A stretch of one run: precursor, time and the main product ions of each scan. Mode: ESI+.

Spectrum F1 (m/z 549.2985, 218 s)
MZ & relative abundance \\
100.0768 & 137 \\
116.0719 & 299 \\
120.0818 & 248 \\
146.0826 & 1000 \\
239.1779 & 234 \\
259.1678 & 740 \\
260.1716 & 121 \\
263.1418 & 495 \\
267.1735 & 91 \\
287.1628 & 368 \\

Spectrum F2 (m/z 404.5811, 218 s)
MZ & relative abundance \\
110.0727 & 897 \\
120.0815 & 325 \\
129.1031 & 1000 \\
186.1247 & 670 \\
239.1167 & 317 \\
251.1538 & 327 \\
333.1924 & 772 \\
334.1913 & 225 \\
364.2363 & 222 \\
402.2679 & 801 \\

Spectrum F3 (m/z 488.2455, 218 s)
MZ & relative abundance \\
120.0814 & 112 \\
122.0603 & 106 \\
126.0567 & 92 \\
127.0881 & 97 \\
138.0566 & 166 \\
145.0627 & 113 \\
166.0513 & 1000 \\
167.0546 & 88 \\
295.1697 & 99 \\
488.2440 & 203 \\

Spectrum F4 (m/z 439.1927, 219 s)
MZ & relative abundance \\
120.0829 & 585 \\
129.1040 & 244 \\
137.0611 & 1000 \\
201.0567 & 487 \\
226.0342 & 315 \\
256.0635 & 276 \\
323.0956 & 385 \\
422.1649 & 757 \\
423.1707 & 279 \\
439.1966 & 379 \\

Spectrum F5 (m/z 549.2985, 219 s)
MZ & relative abundance \\
100.0767 & 147 \\
116.0717 & 297 \\
120.0816 & 217 \\
146.0826 & 1000 \\
239.1787 & 150 \\
259.1678 & 776 \\
260.1717 & 118 \\
263.1416 & 424 \\
264.1449 & 81 \\
287.1633 & 328 \\

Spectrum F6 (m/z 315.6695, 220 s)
MZ & relative abundance \\
70.0657 & 335 \\
114.0671 & 206 \\
116.0717 & 1000 \\
120.0822 & 746 \\
166.0988 & 423 \\
225.1351 & 171 \\
227.0612 & 224 \\
227.1163 & 420 \\
229.1322 & 237 \\
277.1680 & 192 \\

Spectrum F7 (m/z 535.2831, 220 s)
MZ & relative abundance \\
86.0978 & 261 \\
116.0718 & 656 \\
120.0816 & 892 \\
130.0872 & 338 \\
132.0667 & 562 \\
225.1619 & 408 \\
243.1734 & 338 \\
245.1520 & 1000 \\
263.1422 & 883 \\
273.1473 & 369 \\

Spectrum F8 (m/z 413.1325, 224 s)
MZ & relative abundance \\
86.0974 & 132 \\
110.0723 & 1000 \\
120.0820 & 438 \\
132.0812 & 131 \\
156.0778 & 786 \\
159.0920 & 131 \\
258.0601 & 571 \\
377.2862 & 182 \\
395.2944 & 122 \\
411.2372 & 209 \\

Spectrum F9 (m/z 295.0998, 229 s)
MZ & relative abundance \\
120.0817 & 274 \\
173.0602 & 168 \\
221.0972 & 359 \\
225.0932 & 553 \\
249.0932 & 734 \\
253.0883 & 160 \\
267.1041 & 1000 \\
268.1061 & 176 \\
277.0891 & 265 \\
295.0981 & 349 \\

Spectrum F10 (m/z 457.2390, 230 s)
MZ & relative abundance \\
86.0979 & 479 \\
107.0506 & 259 \\
126.0921 & 477 \\
144.1018 & 212 \\
185.1665 & 210 \\
187.1448 & 229 \\
206.1190 & 805 \\
226.0345 & 437 \\
229.1562 & 1000 \\
309.1834 & 427 \\

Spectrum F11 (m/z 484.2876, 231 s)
MZ & relative abundance \\
110.0724 & 152 \\
156.0775 & 144 \\
206.1193 & 1000 \\
207.1228 & 107 \\
277.1931 & 181 \\
318.2205 & 524 \\
319.2177 & 135 \\
336.2310 & 422 \\
337.2359 & 80 \\
438.2981 & 93 \\

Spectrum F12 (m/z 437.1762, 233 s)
MZ & relative abundance \\
346.0751 & 37 \\
348.0898 & 45 \\
349.0753 & 126 \\
366.0995 & 102 \\
378.1011 & 1000 \\
379.1054 & 262 \\
380.1067 & 34 \\
420.1484 & 366 \\
421.1516 & 111 \\
437.1779 & 65 \\

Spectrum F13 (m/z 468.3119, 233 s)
MZ & relative abundance \\
84.0827 & 115 \\
86.0975 & 97 \\
110.0722 & 597 \\
120.0817 & 270 \\
150.0559 & 77 \\
156.0784 & 1000 \\
350.2122 & 72 \\
450.3002 & 81 \\
466.2953 & 260 \\
468.3095 & 162 \\

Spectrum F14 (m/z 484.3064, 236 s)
MZ & relative abundance \\
110.0722 & 244 \\
156.0783 & 269 \\
175.1193 & 64 \\
420.2898 & 95 \\
438.3010 & 251 \\
464.3192 & 148 \\
466.2961 & 179 \\
482.2908 & 58 \\
482.3316 & 51 \\
484.3074 & 1000 \\

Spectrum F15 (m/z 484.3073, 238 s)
MZ & relative abundance \\
86.0982 & 238 \\
110.0719 & 253 \\
116.0712 & 324 \\
120.0819 & 424 \\
156.0779 & 299 \\
233.1675 & 1000 \\
261.1628 & 310 \\
438.3028 & 188 \\
466.2971 & 345 \\
484.3072 & 966 \\

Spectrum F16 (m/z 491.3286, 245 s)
MZ & relative abundance \\
86.0977 & 686 \\
116.0721 & 194 \\
120.0820 & 1000 \\
166.0862 & 151 \\
184.0751 & 466 \\
185.1662 & 898 \\
213.1619 & 344 \\
228.0506 & 242 \\
233.1673 & 321 \\
279.1728 & 423 \\

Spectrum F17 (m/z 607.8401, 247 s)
MZ & relative abundance \\
104.0536 & 438 \\
110.0727 & 462 \\
120.0816 & 1000 \\
155.0829 & 729 \\
166.0876 & 695 \\
186.1258 & 938 \\
206.1201 & 367 \\
214.1198 & 902 \\
364.2376 & 484 \\
451.2044 & 508 \\

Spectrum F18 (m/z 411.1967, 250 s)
MZ & relative abundance \\
117.0341 & 57 \\
145.0297 & 431 \\
146.0332 & 42 \\
147.0452 & 461 \\
148.0490 & 53 \\
149.0603 & 45 \\
177.0558 & 1000 \\
178.0594 & 121 \\
235.1457 & 88 \\
265.1564 & 61 \\

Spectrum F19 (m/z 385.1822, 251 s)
MZ & relative abundance \\
123.0421 & 123 \\
149.0612 & 453 \\
161.0610 & 246 \\
181.0513 & 107 \\
255.1150 & 171 \\
283.1012 & 103 \\
311.0948 & 593 \\
371.1151 & 427 \\
383.2780 & 112 \\
385.1799 & 1000 \\

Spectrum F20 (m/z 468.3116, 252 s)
MZ & relative abundance \\
110.0724 & 594 \\
111.0760 & 42 \\
156.0779 & 1000 \\
157.0807 & 76 \\
180.1033 & 261 \\
187.1100 & 40 \\
277.2205 & 42 \\
347.1649 & 58 \\
422.3052 & 56 \\
468.3104 & 381 \\

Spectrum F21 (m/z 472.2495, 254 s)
MZ & relative abundance \\
124.0767 & 44 \\
168.0668 & 78 \\
180.1033 & 1000 \\
181.1062 & 117 \\
303.1739 & 127 \\
347.1633 & 227 \\
348.1668 & 46 \\
351.1874 & 50 \\
369.2010 & 43 \\
405.2498 & 36 \\

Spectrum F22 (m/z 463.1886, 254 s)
MZ & relative abundance \\
120.0826 & 77 \\
140.0732 & 77 \\
156.0758 & 71 \\
177.0569 & 98 \\
271.1703 & 87 \\
297.1272 & 103 \\
343.1673 & 71 \\
385.0417 & 91 \\
446.3322 & 114 \\
463.1897 & 1000 \\

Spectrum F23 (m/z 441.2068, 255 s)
MZ & relative abundance \\
117.0345 & 58 \\
145.0293 & 370 \\
146.0337 & 44 \\
149.0610 & 38 \\
177.0560 & 1000 \\
178.0593 & 146 \\
248.1296 & 22 \\
265.1558 & 90 \\

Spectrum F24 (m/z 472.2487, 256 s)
MZ & relative abundance \\
180.1036 & 1000 \\
181.1047 & 139 \\
226.0344 & 141 \\
303.1713 & 169 \\
333.1770 & 309 \\
347.1653 & 179 \\
351.1868 & 440 \\
369.1980 & 154 \\
405.2509 & 339 \\
433.1606 & 123 \\

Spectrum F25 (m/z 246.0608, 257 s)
MZ & relative abundance \\
115.0562 & 87 \\
182.0612 & 153 \\
184.0769 & 113 \\
194.0617 & 77 \\
204.0504 & 156 \\
212.0732 & 234 \\
213.0779 & 74 \\
228.0495 & 1000 \\
229.0531 & 97 \\
246.0602 & 123 \\

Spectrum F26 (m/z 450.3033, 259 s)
MZ & relative abundance \\
110.0724 & 481 \\
133.1024 & 67 \\
136.0620 & 166 \\
137.0615 & 92 \\
156.0789 & 429 \\
293.2134 & 209 \\
404.2964 & 381 \\
405.2975 & 132 \\
406.3090 & 94 \\
450.3021 & 1000 \\

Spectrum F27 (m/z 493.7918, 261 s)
MZ & relative abundance \\
86.0981 & 338 \\
184.0744 & 276 \\
197.1301 & 426 \\
214.1570 & 401 \\
240.1012 & 313 \\
242.1519 & 533 \\
263.1414 & 1000 \\
352.2016 & 302 \\
353.1872 & 296 \\
370.2110 & 414 \\

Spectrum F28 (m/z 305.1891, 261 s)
MZ & relative abundance \\
105.0729 & 32 \\
120.0809 & 67 \\
121.0902 & 33 \\
131.0017 & 38 \\
138.0924 & 36 \\
162.0932 & 54 \\
180.1031 & 1000 \\
181.1061 & 114 \\
262.2228 & 32 \\
290.2161 & 134 \\

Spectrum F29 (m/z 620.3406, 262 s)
MZ & relative abundance \\
206.1195 & 997 \\
250.1100 & 305 \\
277.1937 & 637 \\
393.9752 & 237 \\
454.2751 & 627 \\
455.2714 & 245 \\
472.2861 & 474 \\
477.9940 & 359 \\
540.0119 & 1000 \\
558.0246 & 323 \\

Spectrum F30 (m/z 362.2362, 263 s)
MZ & relative abundance \\
107.0876 & 86 \\
131.0874 & 83 \\
141.0716 & 73 \\
159.0808 & 76 \\
185.0982 & 119 \\
185.1358 & 94 \\
213.1284 & 167 \\
228.0500 & 1000 \\
229.0543 & 171 \\
231.1400 & 165 \\

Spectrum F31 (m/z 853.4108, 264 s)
MZ & relative abundance \\
315.1373 & 230 \\
323.0951 & 1000 \\
324.0998 & 175 \\
422.1668 & 230 \\
439.1921 & 707 \\
440.1941 & 202 \\
587.2438 & 731 \\
588.2471 & 292 \\
617.2542 & 635 \\
618.2586 & 238 \\

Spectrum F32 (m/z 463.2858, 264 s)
MZ & relative abundance \\
136.0616 & 631 \\
137.0598 & 486 \\
286.1816 & 449 \\
304.1921 & 1000 \\
305.1926 & 299 \\
373.1526 & 282 \\
418.2745 & 299 \\
461.1869 & 900 \\
461.2973 & 218 \\
461.6906 & 777 \\

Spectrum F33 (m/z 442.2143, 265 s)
MZ & relative abundance \\
137.0605 & 1000 \\
179.0720 & 137 \\
201.0570 & 202 \\
250.1458 & 478 \\
267.1717 & 210 \\
291.0685 & 142 \\
323.0949 & 709 \\
324.0966 & 157 \\
422.1633 & 186 \\
439.1900 & 198 \\

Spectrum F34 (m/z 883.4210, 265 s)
MZ & relative abundance \\
315.1371 & 149 \\
323.0949 & 737 \\
324.0980 & 168 \\
422.1650 & 156 \\
439.1909 & 501 \\
440.1939 & 128 \\
493.2016 & 113 \\
589.2601 & 221 \\
617.2556 & 1000 \\
618.2585 & 429 \\

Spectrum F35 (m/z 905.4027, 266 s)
MZ & relative abundance \\
177.0563 & 9 \\
267.1712 & 15 \\
325.1085 & 14 \\
326.1141 & 11 \\
461.1884 & 18 \\
461.6910 & 11 \\
591.2745 & 9 \\
592.2802 & 11 \\
903.3921 & 52 \\
905.4040 & 1000 \\

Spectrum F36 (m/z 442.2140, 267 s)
MZ & relative abundance \\
137.0607 & 1000 \\
177.0565 & 159 \\
201.0574 & 241 \\
250.1468 & 432 \\
267.1726 & 263 \\
323.0958 & 517 \\
324.0973 & 164 \\
375.2384 & 440 \\
422.1668 & 183 \\
439.1874 & 178 \\

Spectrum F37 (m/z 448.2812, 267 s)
MZ & relative abundance \\
110.0713 & 159 \\
134.0281 & 101 \\
136.0634 & 90 \\
137.0610 & 203 \\
156.0772 & 162 \\
271.2068 & 86 \\
375.2384 & 1000 \\
376.2424 & 116 \\
406.3141 & 100 \\
446.2792 & 174 \\

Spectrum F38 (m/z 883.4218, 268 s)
MZ & relative abundance \\
298.1105 & 257 \\
315.1370 & 557 \\
316.1426 & 151 \\
323.0952 & 405 \\
422.1658 & 353 \\
439.1913 & 809 \\
440.1948 & 323 \\
493.2010 & 309 \\
617.2559 & 1000 \\
618.2584 & 356 \\

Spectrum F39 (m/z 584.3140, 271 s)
MZ & relative abundance \\
120.0821 & 1000 \\
182.0826 & 315 \\
259.1093 & 250 \\
277.1572 & 278 \\
295.1663 & 834 \\
323.1658 & 424 \\
424.2278 & 715 \\
452.2225 & 378 \\
470.2326 & 362 \\
581.3667 & 309 \\

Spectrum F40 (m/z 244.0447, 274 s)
MZ & relative abundance \\
130.0293 & 147 \\
155.0757 & 138 \\
158.0598 & 165 \\
159.0276 & 137 \\
169.0551 & 107 \\
182.0604 & 146 \\
201.0258 & 279 \\
202.0325 & 209 \\
203.0399 & 113 \\
216.0497 & 1000 \\

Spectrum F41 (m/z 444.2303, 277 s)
MZ & relative abundance \\
137.0606 & 1000 \\
138.0646 & 91 \\
138.0926 & 120 \\
157.1026 & 75 \\
177.0558 & 134 \\
179.0704 & 87 \\
250.1464 & 239 \\
251.1765 & 76 \\
267.1729 & 157 \\
415.2269 & 78 \\

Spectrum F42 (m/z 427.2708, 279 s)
MZ & relative abundance \\
133.1014 & 78 \\
137.0603 & 174 \\
145.1021 & 95 \\
213.1645 & 65 \\
253.1978 & 90 \\
255.2117 & 80 \\
353.2515 & 98 \\
371.2594 & 108 \\
425.2545 & 172 \\
427.2703 & 1000 \\

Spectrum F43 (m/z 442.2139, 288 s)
MZ & relative abundance \\
137.0606 & 1000 \\
138.0642 & 83 \\
177.0565 & 122 \\
250.1460 & 105 \\
308.0706 & 372 \\
309.0737 & 98 \\
351.0898 & 251 \\
352.0957 & 65 \\
422.1642 & 93 \\
439.1913 & 71 \\

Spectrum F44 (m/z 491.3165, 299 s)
MZ & relative abundance \\
84.0818 & 297 \\
128.0709 & 229 \\
130.0869 & 403 \\
183.1864 & 325 \\
255.1722 & 697 \\
327.1976 & 407 \\
404.2340 & 274 \\
405.2407 & 260 \\
473.3054 & 1000 \\
474.3071 & 305 \\

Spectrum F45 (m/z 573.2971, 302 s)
MZ & relative abundance \\
116.0717 & 92 \\
120.0813 & 125 \\
154.0515 & 68 \\
170.0836 & 127 \\
239.1398 & 77 \\
263.1414 & 192 \\
283.1672 & 1000 \\
284.1704 & 160 \\
311.1622 & 236 \\
571.3176 & 71 \\

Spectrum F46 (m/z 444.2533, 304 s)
MZ & relative abundance \\
122.0609 & 198 \\
124.0761 & 115 \\
138.0921 & 1000 \\
139.0947 & 101 \\
140.1076 & 200 \\
207.1508 & 182 \\
251.1769 & 514 \\
252.1811 & 83 \\
279.1725 & 81 \\
444.2516 & 158 \\

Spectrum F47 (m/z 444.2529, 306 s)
MZ & relative abundance \\
122.0605 & 200 \\
138.0919 & 1000 \\
139.0952 & 110 \\
140.1080 & 124 \\
207.1497 & 193 \\
235.1463 & 67 \\
251.1766 & 475 \\
252.1789 & 90 \\
279.1710 & 83 \\
444.2513 & 113 \\

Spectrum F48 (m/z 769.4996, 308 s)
MZ & relative abundance \\
95.0864 & 85 \\
109.1018 & 54 \\
123.1172 & 63 \\
137.1330 & 91 \\
209.1547 & 73 \\
223.1712 & 54 \\
261.2236 & 54 \\
279.2339 & 1000 \\
280.2372 & 202 \\
355.2654 & 114 \\

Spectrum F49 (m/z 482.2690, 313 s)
MZ & relative abundance \\
158.0978 & 234 \\
160.0762 & 172 \\
176.1082 & 830 \\
188.1445 & 289 \\
245.1660 & 210 \\
289.1938 & 655 \\
317.1821 & 670 \\
335.1925 & 1000 \\
336.1969 & 161 \\
353.2021 & 499 \\

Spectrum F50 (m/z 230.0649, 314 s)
MZ & relative abundance \\
128.0625 & 465 \\
129.0648 & 55 \\
145.0655 & 302 \\
155.0516 & 59 \\
161.0430 & 359 \\
171.0266 & 127 \\
189.0385 & 561 \\
190.0412 & 54 \\
215.0417 & 354 \\
230.0645 & 1000 \\

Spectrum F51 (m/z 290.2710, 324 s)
MZ & relative abundance \\
88.0769 & 158 \\
107.0857 & 56 \\
118.0854 & 92 \\
121.1012 & 55 \\
122.0800 & 62 \\
131.0850 & 36 \\
242.2496 & 1000 \\
243.2553 & 53 \\
272.2628 & 37 \\
290.2715 & 354 \\

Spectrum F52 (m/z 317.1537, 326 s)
MZ & relative abundance \\
121.0894 & 60 \\
124.0762 & 115 \\
138.0925 & 69 \\
180.1030 & 1000 \\
181.1060 & 113 \\
204.0341 & 351 \\
206.0499 & 170 \\
222.0441 & 257 \\
224.0592 & 117 \\
240.0562 & 198 \\

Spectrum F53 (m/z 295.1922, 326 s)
MZ & relative abundance \\
110.0603 & 188 \\
123.0441 & 269 \\
124.0746 & 148 \\
125.0842 & 197 \\
126.0918 & 225 \\
131.0736 & 755 \\
154.0767 & 408 \\
166.0868 & 1000 \\
180.1023 & 576 \\
271.1456 & 176 \\

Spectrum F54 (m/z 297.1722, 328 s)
MZ & relative abundance \\
110.0609 & 179 \\
120.0807 & 154 \\
124.0762 & 197 \\
125.0840 & 244 \\
126.0915 & 282 \\
131.0739 & 819 \\
154.0754 & 311 \\
164.0708 & 151 \\
166.0869 & 1000 \\
180.1029 & 702 \\

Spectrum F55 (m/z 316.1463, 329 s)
MZ & relative abundance \\
95.0853 & 148 \\
137.0603 & 1000 \\
147.1183 & 120 \\
149.1328 & 123 \\
180.1031 & 781 \\
181.1057 & 124 \\
204.0329 & 326 \\
206.0492 & 211 \\
224.0631 & 260 \\
240.0560 & 141 \\

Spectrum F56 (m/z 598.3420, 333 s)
MZ & relative abundance \\
146.0607 & 54 \\
162.0555 & 1000 \\
163.0587 & 99 \\
190.0506 & 413 \\
191.0540 & 49 \\
192.0660 & 20 \\
208.0613 & 513 \\
209.0643 & 68 \\
355.2650 & 52 \\

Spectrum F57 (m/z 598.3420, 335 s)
MZ & relative abundance \\
146.0607 & 77 \\
162.0554 & 1000 \\
163.0584 & 92 \\
188.0715 & 115 \\
190.0507 & 444 \\
205.0973 & 77 \\
208.0615 & 501 \\
209.0640 & 76 \\
337.2548 & 97 \\
355.2650 & 75 \\

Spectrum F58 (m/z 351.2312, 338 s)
MZ & relative abundance \\
81.0712 & 422 \\
95.0859 & 1000 \\
109.1020 & 550 \\
121.1008 & 300 \\
123.0809 & 240 \\
133.1011 & 288 \\
135.1169 & 251 \\
147.1184 & 258 \\
161.1335 & 365 \\
261.2221 & 263 \\

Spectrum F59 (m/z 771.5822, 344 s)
MZ & relative abundance \\
309.2589 & 107 \\
325.2547 & 173 \\
343.2652 & 1000 \\
344.2682 & 253 \\
355.2650 & 194 \\
357.2806 & 318 \\
358.2845 & 102 \\
361.2760 & 123 \\
373.2759 & 320 \\
391.2861 & 153 \\

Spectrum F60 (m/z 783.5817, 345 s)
MZ & relative abundance \\
309.2593 & 629 \\
310.2628 & 163 \\
337.2547 & 223 \\
355.2654 & 888 \\
356.2685 & 236 \\
357.2797 & 209 \\
373.2760 & 1000 \\
374.2790 & 272 \\
391.2861 & 430 \\
392.2898 & 124 \\

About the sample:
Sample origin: Mus musculus
Mass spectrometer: maXis
Preparation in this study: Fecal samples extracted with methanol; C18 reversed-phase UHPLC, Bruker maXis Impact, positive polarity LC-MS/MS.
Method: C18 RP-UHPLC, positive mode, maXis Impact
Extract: methanol
Material: feces
Data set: SEED Mouse Fecal
Tags: mouse, fecal, SEED
Repository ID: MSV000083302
